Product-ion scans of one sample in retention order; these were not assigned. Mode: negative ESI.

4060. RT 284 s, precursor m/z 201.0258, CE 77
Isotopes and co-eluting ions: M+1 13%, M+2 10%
59.014	100
157.036	7
201.026	7

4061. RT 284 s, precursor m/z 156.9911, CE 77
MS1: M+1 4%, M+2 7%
59.014	100
112.923	23

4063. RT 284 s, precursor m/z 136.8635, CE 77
40.908	5
68.919	5
90.096	6
136.863	100

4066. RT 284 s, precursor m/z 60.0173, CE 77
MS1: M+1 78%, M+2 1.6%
60.017	100

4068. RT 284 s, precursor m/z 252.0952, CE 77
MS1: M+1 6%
64.605	14
76.641	13
123.461	12
143.846	12
153.066	46
170.092	100

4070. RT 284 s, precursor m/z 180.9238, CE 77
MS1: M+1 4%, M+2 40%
70.917	18
78.036	16
83.025	100
99.072	18
124.973	19
162.838	17

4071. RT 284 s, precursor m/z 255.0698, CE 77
61.988	100
106.947	8
253.245	9

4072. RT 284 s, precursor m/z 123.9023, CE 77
41.015	9
60.250	7
65.407	9
81.673	7
82.041	11
85.578	7
123.902	100

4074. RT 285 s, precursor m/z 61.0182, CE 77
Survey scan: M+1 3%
61.018	100

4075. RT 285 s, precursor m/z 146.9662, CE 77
45.994	4
61.988	100

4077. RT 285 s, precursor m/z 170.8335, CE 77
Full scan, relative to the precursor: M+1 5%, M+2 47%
72.880	20
146.146	26
154.069	44
170.834	100

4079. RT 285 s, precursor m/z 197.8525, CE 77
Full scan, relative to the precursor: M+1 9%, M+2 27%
48.644	10
61.989	100
84.792	8
84.839	9

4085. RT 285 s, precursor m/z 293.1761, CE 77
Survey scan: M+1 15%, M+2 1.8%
71.014	7
192.115	6
193.162	6
220.147	44
221.155	100
236.105	58

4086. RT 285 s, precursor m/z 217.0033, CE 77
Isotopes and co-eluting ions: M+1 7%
59.014	100
76.095	5
98.031	5
174.993	25
217.004	8

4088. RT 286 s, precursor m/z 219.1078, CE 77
49.352	11
58.653	9
79.561	13
106.562	11
118.633	11
137.105	100
154.468	10
169.254	9

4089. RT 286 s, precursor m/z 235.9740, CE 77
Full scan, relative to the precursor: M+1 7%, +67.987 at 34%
59.014	100
110.115	18
189.157	15
192.117	18

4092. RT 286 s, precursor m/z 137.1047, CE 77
46.002	1
90.096	1
137.105	100

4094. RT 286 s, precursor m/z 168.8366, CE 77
50.923	25
72.009	36
151.958	30
152.063	95
168.837	100

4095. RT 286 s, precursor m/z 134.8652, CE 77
45.234	2
52.350	2
58.552	2
93.315	2
113.547	2
124.201	2
134.866	100

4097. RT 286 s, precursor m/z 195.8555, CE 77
61.989	100
86.885	9
87.962	9
119.977	9

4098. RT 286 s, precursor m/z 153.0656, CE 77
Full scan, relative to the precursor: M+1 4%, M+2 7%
42.815	95
63.484	99
68.027	79
69.227	91
90.890	100

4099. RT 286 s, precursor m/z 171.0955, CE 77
73.012	38
75.947	33
80.868	32
154.069	100
171.095	46

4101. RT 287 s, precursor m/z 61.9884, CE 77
45.994	7
61.988	100

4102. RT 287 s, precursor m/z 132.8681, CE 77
55.950	2
74.335	2
132.868	100

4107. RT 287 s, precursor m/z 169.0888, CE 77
72.009	78
106.062	25
135.995	29
152.063	100
169.089	72

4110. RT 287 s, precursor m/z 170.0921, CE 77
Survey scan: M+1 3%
72.009	44
97.076	6
109.076	4
153.066	100
170.092	69

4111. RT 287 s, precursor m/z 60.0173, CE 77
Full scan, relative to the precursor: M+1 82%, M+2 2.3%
60.017	100

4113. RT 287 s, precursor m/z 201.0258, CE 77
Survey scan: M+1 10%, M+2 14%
59.014	100
61.989	6
157.036	11
201.025	6

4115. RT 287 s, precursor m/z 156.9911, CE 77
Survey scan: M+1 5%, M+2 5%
53.678	11
59.014	100
90.479	10
155.104	11

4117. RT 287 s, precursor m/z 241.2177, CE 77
59.014	75
103.573	19
113.295	20
125.808	17
203.613	19
241.219	100

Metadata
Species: Escherichia coli
Mass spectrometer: Thermo Orbitrap Exploris 240
Preparation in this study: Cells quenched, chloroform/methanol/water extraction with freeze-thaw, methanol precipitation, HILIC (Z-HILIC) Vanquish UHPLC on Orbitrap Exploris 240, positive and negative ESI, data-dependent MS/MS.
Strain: clinical isolate
Material: bacterial cell pellet
Time: 4 h
Treatment: untreated growth control
Data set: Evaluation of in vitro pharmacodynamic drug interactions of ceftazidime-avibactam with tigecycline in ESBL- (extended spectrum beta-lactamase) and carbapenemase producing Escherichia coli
